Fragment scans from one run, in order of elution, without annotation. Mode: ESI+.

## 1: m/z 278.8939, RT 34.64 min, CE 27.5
intense (above 50% of base peak): 149.0237. moderate (15-50%): 57.0708, 80.9486, 164.9209, 209.0813. faint (below 15%): 90.9774, 167.0344, 191.0707.

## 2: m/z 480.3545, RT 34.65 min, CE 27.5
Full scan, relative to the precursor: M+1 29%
intense (above 50% of base peak): 66.0094. moderate (15-50%): 97.0065. faint (below 15%): 67.8839, 142.8704, 222.0182, 244.1895, 284.2419, 299.8739, 306.8515, 313.7895, 326.0536, 391.1493.

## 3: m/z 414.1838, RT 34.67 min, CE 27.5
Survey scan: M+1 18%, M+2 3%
intense (above 50% of base peak): 90.9773, 97.0068, 164.9210, 327.0784. moderate (15-50%): 55.0079, 96.8637, 143.0032, 212.0734, 220.9348, 268.7325, 334.8178, 383.7825.

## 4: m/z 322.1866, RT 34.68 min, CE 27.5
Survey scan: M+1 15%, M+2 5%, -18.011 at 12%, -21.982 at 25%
intense (above 50% of base peak): 66.0285, 66.0306, 97.0066. moderate (15-50%): 157.0499, 180.8945, 187.0966, 208.1830, 213.8699, 214.7504, 299.3725, 313.2290. faint (below 15%): 155.0699, 187.8028.

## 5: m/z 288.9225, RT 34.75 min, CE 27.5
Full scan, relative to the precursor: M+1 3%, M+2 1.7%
intense (above 50% of base peak): 90.9773. moderate (15-50%): 220.9350.

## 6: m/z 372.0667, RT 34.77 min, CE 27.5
intense (above 50% of base peak): 90.9773, 97.0066, 98.9846, 174.9922, 327.0797. moderate (15-50%): 51.9535, 82.0303, 109.8933, 148.1403, 159.0838, 317.7575.

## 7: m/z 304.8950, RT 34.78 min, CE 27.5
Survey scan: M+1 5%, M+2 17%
intense (above 50% of base peak): 90.9773. faint (below 15%): 97.0082, 164.9204, 236.9082.

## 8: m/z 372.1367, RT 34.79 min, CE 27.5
intense (above 50% of base peak): 90.9775, 97.0082, 98.9847, 174.9925. moderate (15-50%): 96.9791, 99.9151, 105.0809, 137.9729, 157.1600, 164.9208, 325.1575, 327.0785.

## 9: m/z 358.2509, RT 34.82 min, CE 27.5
intense (above 50% of base peak): 91.0549, 149.0237, 164.9209, 222.8797. moderate (15-50%): 90.9774, 97.0084, 215.0836. faint (below 15%): 54.9379, 61.9512, 160.9117, 160.9248, 221.9386, 330.2994.

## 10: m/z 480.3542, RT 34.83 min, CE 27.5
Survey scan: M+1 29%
intense (above 50% of base peak): 66.0438. moderate (15-50%): 66.0458, 97.0068, 164.9209. faint (below 15%): 77.9864, 90.9775, 92.0990, 334.9850, 347.0105, 354.4012, 398.0176, 470.7574.

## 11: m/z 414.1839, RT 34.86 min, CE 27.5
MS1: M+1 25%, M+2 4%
intense (above 50% of base peak): 66.0433. moderate (15-50%): 66.0414, 90.9773, 97.0056, 97.0086, 164.9207, 220.9346, 327.0787, 369.1252. faint (below 15%): 81.0774, 91.0165, 121.1497, 147.1872, 314.2043, 320.0716.

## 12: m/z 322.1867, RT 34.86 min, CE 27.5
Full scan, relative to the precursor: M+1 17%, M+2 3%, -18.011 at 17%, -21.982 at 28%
intense (above 50% of base peak): 97.0080, 180.8949, 187.0969. moderate (15-50%): 53.0527, 55.9172, 55.9514, 100.9277, 107.9676, 115.0762, 157.0498, 221.0082, 240.0034, 275.0358.

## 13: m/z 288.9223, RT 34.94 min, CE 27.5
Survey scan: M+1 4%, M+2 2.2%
intense (above 50% of base peak): 90.9773. moderate (15-50%): 220.9349.

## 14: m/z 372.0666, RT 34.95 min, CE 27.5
intense (above 50% of base peak): 90.9775, 97.0062, 97.0091, 98.9847, 164.9212, 174.9925. moderate (15-50%): 66.0405, 84.8647, 118.1349, 136.9924, 327.0802, 358.2104.

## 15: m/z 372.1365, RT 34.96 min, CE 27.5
intense (above 50% of base peak): 66.0500. moderate (15-50%): 90.9773, 97.0074, 98.9848, 164.9208, 174.9929, 327.0783. faint (below 15%): 73.9813, 121.9804, 187.2092, 342.7464, 363.1765, 369.2063.

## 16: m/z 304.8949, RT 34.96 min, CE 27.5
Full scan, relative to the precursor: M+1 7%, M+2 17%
intense (above 50% of base peak): 90.9773. moderate (15-50%): 65.9396. faint (below 15%): 65.9380, 97.0066, 164.9212.

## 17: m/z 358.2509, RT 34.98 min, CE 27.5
intense (above 50% of base peak): 66.0098, 91.0549, 164.9208. moderate (15-50%): 66.0117, 90.9773, 97.0078, 149.0238, 209.0812, 215.0839, 222.8794. faint (below 15%): 66.9385, 166.9174, 190.1606, 221.9373, 232.9086, 238.8300, 289.1012, 289.9860.

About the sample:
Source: Homo sapiens
Instrument: Thermo Q Exactive Orbitrap
Method: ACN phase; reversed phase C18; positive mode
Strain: TERT-hWA
Time: day 12
Treatment: adipogenic differentiation cocktail
Extract: ACN phase
Material: Adipocyte spheroids
Study: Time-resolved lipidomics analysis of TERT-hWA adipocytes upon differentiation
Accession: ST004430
